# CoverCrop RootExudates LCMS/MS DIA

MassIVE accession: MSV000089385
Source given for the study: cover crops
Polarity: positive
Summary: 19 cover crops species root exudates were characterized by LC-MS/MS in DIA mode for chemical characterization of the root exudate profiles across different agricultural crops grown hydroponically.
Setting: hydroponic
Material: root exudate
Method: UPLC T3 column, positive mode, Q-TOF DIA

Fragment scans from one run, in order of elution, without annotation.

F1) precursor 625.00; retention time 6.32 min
453.116 999
353.230 815
149.024 770
207.066 625
265.108 619
305.099 618
461.142 582
369.196 303
247.058 281
258.222 272
454.119 223
268.207 221
222.128 183
281.128 171
254.191 170
354.233 159
557.293 155
242.193 142
462.146 123
229.048 113
114.092 111
270.222 111
91.055 108
607.330 106
537.194 106
266.192 101
240.175 97
493.169 94
279.094 86
201.048 86
226.159 84
306.103 84
266.112 82
84.960 81
403.099 78
252.175 78

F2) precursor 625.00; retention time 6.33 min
353.230 999
453.116 657
149.024 588
461.142 522
265.108 521
207.066 518
305.100 411
369.196 342
258.222 300
557.294 292
247.059 239
281.129 237
493.169 202
354.234 188
254.191 161
454.119 136
512.251 120
462.146 112
91.055 112
270.222 107
222.128 107
375.211 102
114.092 102
268.208 100
266.192 96
229.049 94
403.100 94
240.175 93
242.191 91
607.329 91
537.195 88
279.094 87
252.176 83
201.047 80
266.111 74
105.071 73

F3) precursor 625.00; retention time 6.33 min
353.229 999
149.024 720
453.116 673
207.066 610
265.108 509
461.142 491
305.100 420
493.169 403
557.293 400
369.195 320
258.222 293
281.129 264
247.058 243
354.233 186
254.192 179
454.119 138
512.250 127
266.192 124
121.029 124
269.093 115
558.298 109
270.222 106
91.055 104
462.146 101
229.049 99
114.092 96
560.251 94
403.101 94
494.173 90
537.195 88
242.192 85
252.175 85
375.213 80
279.095 77
240.176 76
607.329 73

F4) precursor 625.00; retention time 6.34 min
149.024 999
453.116 671
207.066 605
353.230 488
493.169 434
265.108 422
305.100 395
461.143 283
557.294 248
121.029 237
395.074 232
247.059 223
369.196 170
258.222 160
281.129 150
454.119 146
254.191 107
229.051 104
269.094 101
494.173 99
266.191 92
354.233 89
150.027 85
270.222 74
208.069 73
560.251 73
252.175 70
537.194 65
512.251 62
403.102 61
114.092 60
577.154 59
515.230 58
91.055 58
266.111 58
558.298 56

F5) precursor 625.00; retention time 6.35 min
149.024 999
395.074 595
207.066 486
453.116 466
493.168 326
121.029 305
305.100 276
265.108 258
247.058 148
353.230 130
396.077 111
461.142 107
454.119 101
150.027 86
557.292 78
229.049 76
494.172 70
258.222 64
444.163 60
208.069 58
204.981 50
266.192 48
411.039 48
254.192 48
269.093 43
281.129 41
437.341 41
266.111 40
417.056 39
369.197 37
270.222 36
306.104 36
252.175 36
537.193 36
577.153 36
355.082 34

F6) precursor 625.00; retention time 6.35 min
149.024 999
395.074 909
207.066 438
453.116 328
121.029 319
493.169 256
265.108 201
305.100 199
396.077 175
247.058 102
150.027 87
444.163 73
229.050 72
454.119 70
494.172 57
411.040 54
461.143 52
208.069 50
437.341 48
355.082 48
149.147 41
204.981 39
297.040 36
395.275 34
65.039 34
258.222 33
353.229 33
254.193 32
417.057 29
306.104 28
577.154 28
266.111 27
352.997 27
397.080 26
266.191 25
189.055 25

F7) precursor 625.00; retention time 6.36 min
395.074 999
149.024 890
207.066 350
121.029 321
493.169 203
396.078 196
453.116 196
265.108 161
305.100 123
150.027 75
247.059 63
229.049 58
444.163 54
437.342 52
355.082 51
411.040 51
423.363 48
494.172 46
208.069 41
454.120 40
395.275 40
297.040 37
65.039 35
149.147 34
455.352 33
145.050 32
461.143 30
204.982 29
397.080 29
254.193 26
258.223 25
151.034 24
266.112 23
352.997 23
577.155 22

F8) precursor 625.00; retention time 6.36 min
395.074 999
149.024 815
207.066 307
121.029 298
396.077 191
493.168 178
265.108 145
453.116 124
423.362 110
305.100 80
150.027 69
145.050 68
437.341 55
355.082 49
229.049 48
455.352 44
411.040 43
617.405 43
151.034 40
395.275 39
247.058 39
494.173 39
353.230 38
297.040 37
444.163 35
424.366 33
65.039 33
149.147 32
208.069 31
405.352 29
567.404 29
204.981 28
397.080 27
454.121 26
258.222 26
254.192 25

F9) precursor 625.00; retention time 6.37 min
395.074 999
149.024 935
121.029 330
207.066 325
423.363 199
493.168 192
396.078 191
265.108 184
145.050 127
353.229 102
453.116 93
151.034 81
617.405 79
150.027 78
455.352 71
305.099 68
437.341 65
567.405 59
424.365 57
405.353 53
511.253 52
355.081 50
222.128 49
229.048 47
411.039 45
240.175 42
494.172 41
599.395 39
65.039 37
581.384 37
297.040 36
254.191 36
441.372 36
204.981 35
395.275 35
258.222 35

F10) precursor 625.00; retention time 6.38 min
149.024 999
395.074 752
207.066 360
121.029 340
423.363 253
265.108 241
493.169 205
353.230 199
145.050 166
396.078 144
151.034 135
222.128 126
453.117 112
455.352 101
617.406 100
511.251 80
150.028 79
567.406 78
305.098 75
240.175 73
424.366 73
437.342 71
244.207 70
405.352 70
258.222 65
254.191 62
229.049 61
599.394 53
369.196 51
403.100 50
581.383 49
270.223 47
441.372 47
236.144 46
204.981 45
411.041 45

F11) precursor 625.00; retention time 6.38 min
149.024 999
395.074 445
207.066 428
265.108 346
121.029 305
493.170 296
222.129 288
423.362 266
353.230 265
151.034 209
145.050 185
453.117 176
455.352 147
240.175 128
305.099 121
258.222 115
617.405 106
437.341 105
244.206 104
236.144 99
254.190 98
369.197 90
270.222 83
424.367 80
567.405 78
396.078 78
511.252 77
455.226 77
150.027 72
223.133 69
405.352 69
229.049 66
403.100 63
247.059 62
568.238 61
455.170 60

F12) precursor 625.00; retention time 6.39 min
493.169 999
149.024 752
265.108 628
455.226 610
207.066 539
222.128 521
236.144 280
494.173 217
258.222 213
151.035 207
453.116 205
230.118 203
497.143 189
254.191 188
353.230 185
455.351 172
121.029 167
437.343 158
240.175 157
423.363 156
305.100 154
148.040 148
270.222 145
456.230 135
441.210 129
252.176 128
439.357 115
229.051 112
114.092 106
223.132 98
279.095 97
244.207 96
266.112 96
145.051 95
607.331 94
568.239 93

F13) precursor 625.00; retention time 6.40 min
493.169 999
265.108 529
455.226 488
149.024 402
207.066 366
497.143 353
222.128 262
494.172 216
236.144 197
441.211 166
230.118 158
258.222 141
148.040 119
254.191 119
252.176 110
456.229 104
270.222 102
251.092 100
353.231 86
193.050 82
266.112 80
151.037 80
498.147 79
114.092 77
267.120 77
455.351 76
240.175 76
439.357 75
453.116 74
279.095 71
437.341 69
305.099 65
105.034 62
121.029 60
211.095 57
272.237 56

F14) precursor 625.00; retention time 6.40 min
493.169 999
497.143 598
265.108 515
149.024 323
455.226 304
207.066 298
494.173 218
441.211 186
251.092 148
236.144 139
498.147 137
222.128 132
193.050 112
258.223 112
230.118 101
252.176 96
254.191 91
353.231 86
270.222 84
148.040 79
272.238 76
266.112 73
439.358 70
456.230 63
229.053 59
189.056 52
267.119 52
279.095 51
114.092 51
240.175 50
105.035 48
201.047 47
421.347 46
282.242 45
495.177 44
151.038 44

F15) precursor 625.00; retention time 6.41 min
493.169 999
497.143 995
265.108 545
149.024 352
207.066 288
251.092 250
498.146 223
494.172 220
441.211 169
193.050 150
455.225 145
272.237 104
236.144 94
258.222 91
252.176 90
353.230 89
266.112 80
254.191 79
270.222 72
222.128 67
439.358 66
230.118 60
282.242 51
229.057 48
189.056 46
421.347 44
148.040 44
240.175 44
279.094 44
495.175 43
114.092 42
201.048 41
266.193 40
499.150 39
457.369 39
84.960 37

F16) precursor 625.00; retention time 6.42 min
497.142 999
493.169 655
265.108 423
149.024 312
251.092 259
498.146 236
207.066 218
494.173 152
193.050 114
272.238 84
469.332 84
441.211 77
258.223 66
266.111 62
270.222 56
252.175 54
439.356 52
236.144 51
254.191 49
353.230 48
499.149 44
455.226 43
451.322 39
189.056 39
513.117 37
283.079 37
457.368 37
423.362 35
252.096 34
279.094 34
421.347 33
114.092 33
497.367 33
201.047 31
222.128 29
229.066 29

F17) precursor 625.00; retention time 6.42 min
497.143 999
493.169 444
265.108 368
149.024 295
251.092 262
498.146 250
207.066 184
469.332 177
494.173 98
193.050 85
451.322 85
272.238 69
470.336 55
266.111 51
258.223 50
270.223 49
499.148 43
601.321 41
439.357 38
513.117 38
254.191 37
252.176 36
189.056 36
497.368 35
441.211 34
283.080 33
423.361 31
252.095 30
457.368 30
236.144 28
240.176 28
452.325 26
266.192 25
114.091 24
287.089 24
201.048 23

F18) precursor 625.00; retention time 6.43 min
497.143 999
265.108 359
493.169 324
149.024 301
251.092 251
498.146 245
469.332 229
207.066 181
451.322 110
601.320 99
470.335 73
494.173 68
272.238 67
193.050 62
258.222 52
266.111 50
499.149 44
270.222 43
513.117 40
497.368 36
254.191 35
505.221 35
252.096 35
189.056 34
283.079 33
240.175 32
452.324 32
421.170 31
602.323 30
252.176 29
266.192 27
114.092 25
201.048 24
439.358 23
279.094 23
423.362 23

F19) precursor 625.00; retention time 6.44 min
497.142 999
265.107 331
149.024 305
251.092 251
469.331 249
498.146 240
493.168 237
207.066 186
601.320 175
451.321 120
470.335 72
272.238 67
258.222 61
602.323 53
193.049 52
494.172 51
270.223 48
266.111 44
254.191 44
240.175 44
499.149 40
513.116 37
505.219 36
252.175 34
266.191 34
497.368 33
452.323 33
189.056 33
421.170 33
252.096 32
283.080 32
114.092 30
279.095 27
403.100 25
84.960 25
201.047 24

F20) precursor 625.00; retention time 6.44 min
497.143 999
265.108 329
149.024 320
498.146 242
601.320 240
251.092 236
207.066 216
493.169 202
469.332 194
451.322 97
193.050 87
258.223 81
272.238 78
240.176 70
602.324 68
437.342 65
270.223 62
470.336 60
254.191 53
252.176 49
266.112 48
455.352 47
266.191 47
494.173 42
499.149 42
114.092 40
403.101 39
283.080 37
513.118 36
279.096 36
505.220 36
84.960 34
421.169 33
201.047 32
252.096 32
256.206 30

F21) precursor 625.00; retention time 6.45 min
497.143 999
149.024 314
265.108 296
207.066 253
437.342 242
498.146 236
251.092 219
493.169 212
601.321 189
455.353 161
193.050 142
469.332 100
258.223 97
419.331 92
240.176 75
272.238 71
254.191 69
438.345 68
270.223 64
252.175 64
498.231 60
266.193 55
613.374 53
602.325 52
473.363 52
403.100 51
451.321 51
439.101 50
456.356 49
291.085 43
502.206 42
266.112 42
114.092 42
494.174 40
499.149 40
279.095 40

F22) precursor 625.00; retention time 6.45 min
497.142 999
437.342 486
455.353 304
149.024 303
207.066 269
265.108 266
498.146 240
493.169 233
251.092 204
419.331 190
193.050 181
438.345 150
473.363 106
456.356 97
498.229 97
258.222 88
601.320 87
613.372 83
240.176 74
439.101 65
498.732 63
403.101 61
291.085 61
254.191 60
252.176 60
595.362 59
272.237 59
270.223 58
439.354 56
420.334 54
502.206 54
494.172 49
407.331 48
279.096 47
379.300 45
266.193 44

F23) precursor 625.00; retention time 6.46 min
497.143 999
437.342 596
455.353 372
149.024 297
493.169 261
207.066 258
265.108 246
498.146 237
419.332 225
251.092 203
438.345 184
193.050 162
473.363 128
498.229 124
613.374 111
456.357 110
258.222 78
595.363 74
439.101 72
420.335 69
498.731 65
291.085 59
407.331 58
439.353 58
270.223 57
254.191 57
240.176 57
502.206 57
494.172 56
403.100 55
252.176 53
379.300 53
272.238 50
279.096 49
229.051 47
499.149 42

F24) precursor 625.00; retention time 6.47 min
497.142 999
437.342 538
455.353 333
149.024 332
493.169 314
207.066 299
265.108 273
498.146 236
251.092 217
419.331 208
438.345 168
193.050 137
473.363 120
498.230 114
456.355 97
613.374 97
258.222 91
569.127 76
595.362 75
299.092 73
254.191 72
439.354 69
229.051 68
279.097 68
439.100 68
494.172 68
270.222 67
498.731 66
291.085 65
403.101 63
420.334 60
240.176 56
502.206 55
455.168 54
272.238 52
407.331 49

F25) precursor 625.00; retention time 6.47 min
497.143 999
437.342 526
149.024 406
207.066 390
493.170 360
455.353 300
265.108 299
569.128 295
498.146 234
251.092 211
299.092 192
419.331 187
439.356 158
438.345 153
258.223 120
498.229 112
229.049 108
193.050 108
254.191 104
279.097 103
473.363 101
613.374 93
421.346 83
270.223 83
272.238 82
456.355 82
455.169 78
570.131 77
403.101 71
502.206 70
595.363 69
494.172 68
240.176 66
439.101 62
498.732 60
151.040 58

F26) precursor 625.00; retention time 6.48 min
569.127 999
497.142 986
207.066 662
439.357 586
437.342 569
149.024 562
493.169 464
299.092 440
265.108 398
570.131 289
421.347 278
455.352 261
229.049 248
498.147 238
251.092 222
419.331 204
258.222 195
438.344 175
440.361 168
597.378 165
254.191 155
279.097 153
455.168 149
270.222 146
615.389 137
272.237 128
284.068 122
151.040 120
613.375 118
413.124 111
499.238 110
502.205 105
403.101 105
498.229 104
494.172 102
193.050 95

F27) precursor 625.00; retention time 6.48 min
569.128 999
439.358 747
207.066 460
497.143 390
437.342 381
149.024 370
421.347 346
299.092 293
297.077 281
570.131 257
265.108 256
440.361 222
493.170 222
597.380 221
229.049 211
615.389 185
455.226 172
329.138 152
455.352 135
419.332 128
258.223 126
438.346 116
413.125 109
499.238 106
422.351 99
254.192 98
270.223 94
279.097 94
461.143 94
613.374 94
453.117 91
498.147 90
284.070 88
455.168 88
457.369 84
367.115 83

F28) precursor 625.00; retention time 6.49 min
569.127 999
439.357 848
297.076 848
207.066 435
455.225 397
421.347 391
437.342 351
149.024 337
497.142 296
265.108 285
440.361 262
570.131 257
597.379 256
329.137 231
299.091 224
615.390 210
229.048 201
493.169 194
461.143 187
298.079 141
282.053 129
419.331 120
499.237 114
422.350 110
258.223 107
254.058 102
254.192 101
241.087 101
438.345 99
598.384 98
455.350 95
270.222 93
457.367 91
456.229 88
233.191 86
413.123 86

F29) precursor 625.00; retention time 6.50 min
297.077 999
439.358 399
569.128 391
455.226 317
207.066 240
265.108 199
461.143 191
329.137 191
298.080 189
149.024 183
421.347 181
497.143 174
437.342 157
282.053 146
254.058 123
597.379 121
440.361 117
241.087 116
570.131 101
615.390 94
229.049 92
299.090 87
211.076 86
493.170 81
239.071 76
456.229 69
499.238 61
258.222 54
225.056 54
270.223 52
419.331 51
422.350 50
254.192 49
438.346 48
193.050 45
226.063 44

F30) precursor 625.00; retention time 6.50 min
297.077 999
455.226 207
461.143 202
298.080 194
265.108 167
282.053 159
439.357 154
207.066 153
329.137 145
569.127 141
497.143 135
254.058 126
241.087 125
149.024 118
211.076 82
239.071 72
421.347 69
437.342 60
225.056 54
226.062 47
440.361 45
462.147 43
597.379 43
299.087 42
269.084 41
456.229 41
229.049 40
297.251 39
177.056 38
267.066 37
615.389 36
570.131 36
493.169 35
498.147 32
258.222 32
255.064 31

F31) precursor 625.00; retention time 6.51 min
297.077 999
461.142 252
298.080 210
265.108 176
282.053 176
329.137 141
241.086 141
254.058 135
455.226 131
207.065 130
497.143 127
149.024 105
211.076 93
239.071 83
439.357 73
225.056 62
462.146 54
569.127 52
226.062 47
269.085 45
297.251 43
177.055 42
267.066 39
255.063 32
283.057 31
498.146 31
183.081 30
421.346 30
299.084 29
456.230 29
251.090 28
168.057 27
240.175 27
437.341 27
270.222 25
266.111 24

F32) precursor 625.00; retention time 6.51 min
297.077 999
461.143 260
298.080 206
265.108 177
282.053 169
329.137 152
241.087 139
254.058 135
207.066 128
497.143 122
149.024 104
211.076 92
239.071 82
455.226 68
225.055 58
462.147 56
226.062 51
269.085 45
177.055 45
297.251 44
267.066 38
255.063 32
183.081 30
439.358 30
299.082 29
498.146 28
251.091 28
283.057 27
254.192 27
168.058 26
266.111 26
330.140 25
313.106 25
151.042 25
229.049 23
240.176 23

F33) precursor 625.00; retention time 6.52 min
297.077 999
461.142 255
298.080 192
265.108 176
329.137 159
282.053 158
207.066 131
254.058 130
241.087 128
149.024 109
497.143 101
211.076 83
239.071 77
225.056 58
453.337 57
462.146 50
226.062 46
269.085 44
313.105 42
297.251 40
177.056 38
267.066 34
229.048 32
254.191 31
255.063 30
105.034 30
183.081 29
270.222 28
541.169 28
91.055 28
283.057 28
455.226 27
330.140 26
258.222 26
251.091 25
299.083 25

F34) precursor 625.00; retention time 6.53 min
297.077 999
461.142 340
265.108 247
453.337 206
207.065 201
149.024 179
298.080 173
329.137 168
282.053 148
241.087 115
254.058 115
471.347 95
211.076 77
497.142 76
239.071 70
462.146 69
229.048 69
454.340 67
435.326 64
313.105 62
453.116 58
225.055 50
254.191 49
541.169 47
226.063 44
269.085 42
270.222 42
177.056 40
105.034 38
91.054 38
258.222 36
297.251 36
266.111 32
611.357 31
240.176 31
267.066 30

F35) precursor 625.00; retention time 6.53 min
297.076 999
461.142 866
453.336 650
265.107 566
207.066 505
149.024 448
471.347 270
229.048 235
453.116 233
435.326 204
454.340 198
462.146 185
329.136 177
298.080 169
282.053 138
241.087 122
254.058 121
280.206 119
541.168 104
313.105 99
611.357 96
254.191 93
266.112 81
270.222 80
258.222 78
472.350 77
211.076 76
497.143 72
189.056 71
105.034 69
91.055 69
377.242 67
436.330 65
239.071 64
208.068 56
256.207 52

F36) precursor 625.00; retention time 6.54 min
461.142 999
265.107 626
453.336 543
207.066 538
149.023 470
297.076 320
453.116 286
229.048 250
471.347 227
462.146 214
454.340 167
435.326 163
280.207 153
266.111 92
611.357 83
189.055 80
254.191 78
270.222 72
258.222 70
541.168 70
472.350 64
329.137 64
454.119 63
208.069 62
298.080 53
313.106 52
121.029 51
421.155 50
436.329 49
277.072 45
244.206 45
315.113 45
463.148 44
282.053 43
455.346 42
279.095 42

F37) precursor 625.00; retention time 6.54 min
461.143 999
265.108 564
207.066 464
149.024 388
453.337 295
453.117 229
462.147 216
229.048 194
471.348 125
280.207 120
435.326 84
454.340 83
297.077 81
266.111 80
189.055 73
315.113 58
254.192 58
421.154 55
258.222 53
270.222 52
454.121 49
208.070 48
277.071 47
611.357 44
244.207 41
541.169 39
121.029 39
252.176 38
472.351 35
367.118 35
463.148 35
247.098 31
256.207 30
114.092 30
461.360 30
150.027 29

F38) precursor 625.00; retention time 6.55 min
461.142 999
265.108 565
207.066 424
149.024 350
462.146 214
453.116 170
229.047 150
453.336 140
315.113 83
280.207 81
266.111 81
189.055 74
421.153 61
471.347 56
277.071 54
208.069 52
270.222 48
569.127 48
258.222 45
254.191 45
454.339 41
435.325 40
244.207 38
247.097 37
121.029 37
463.149 36
454.119 36
252.175 35
461.360 33
541.169 32
455.168 29
297.077 29
367.119 29
407.240 28
114.092 28
150.028 27

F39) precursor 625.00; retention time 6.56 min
461.143 999
265.108 555
207.066 419
149.024 323
462.146 217
569.127 162
315.113 141
229.047 131
453.116 119
189.056 82
266.111 81
453.337 65
421.153 62
277.072 52
208.069 48
254.192 46
280.206 45
270.222 44
258.222 42
570.132 39
247.097 37
121.029 37
279.095 37
463.149 36
541.169 34
461.360 32
455.168 30
252.175 30
201.047 28
407.241 28
331.084 27
114.092 27
287.119 27
573.141 27
403.100 26
471.349 26

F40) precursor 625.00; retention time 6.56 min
461.142 999
265.108 570
207.066 476
569.127 408
149.024 351
315.113 237
462.145 210
229.048 150
570.131 110
453.116 96
266.111 86
189.055 79
421.153 63
208.069 59
331.082 56
277.071 52
270.222 49
316.116 49
287.118 48
258.222 46
544.256 44
455.168 43
254.191 42
121.029 41
247.097 41
437.342 40
541.168 39
453.337 36
573.140 36
373.220 33
439.357 33
279.094 33
413.124 33
463.148 33
461.359 30
114.092 29
